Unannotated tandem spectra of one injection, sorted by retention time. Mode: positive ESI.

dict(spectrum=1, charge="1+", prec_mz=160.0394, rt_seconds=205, mzs=[160.0391,155.0229,132.0526,132.0442,131.9744,116.0053,107.9434,90.9473,72.0812], intensities=[1000,73,151,163,139,89,71,59,156])

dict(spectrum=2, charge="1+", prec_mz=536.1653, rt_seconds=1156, mzs=[415.0374,359.0305,344.9766,299.0617,283.0305,281.0503,239.0946,225.0425,223.0627,167.0554,149.0450,91.0574,73.0471], intensities=[102,53,116,1000,49,172,82,52,38,413,172,218,83])

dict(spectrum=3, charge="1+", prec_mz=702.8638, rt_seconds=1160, mzs=[589.8391,538.0875,362.9704,362.9300,345.9739,294.9408,294.2218,283.8654,226.9517,158.9641,134.0414,129.1020,90.9819,90.9768,78.9991], intensities=[35,46,33,173,36,62,36,41,1000,428,36,36,47,350,31])

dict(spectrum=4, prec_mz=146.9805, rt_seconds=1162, mzs=[146.9804,142.0256,124.0150,123.9644,122.0193,105.9538,97.0077,64.9277], intensities=[35,135,1000,663,42,67,50,141])

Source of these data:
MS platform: Q Exactive
Study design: A library of natural product samples arranged in multi-well plates was profiled by LC-MS/MS in positive mode on a Q Exactive for GNPS spectral library building. No treatment comparison is designed.
Preparation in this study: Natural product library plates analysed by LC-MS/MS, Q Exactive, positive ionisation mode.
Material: natural product library plate
Method: Q Exactive, positive mode
Dataset: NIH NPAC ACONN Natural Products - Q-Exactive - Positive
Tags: Natural Products
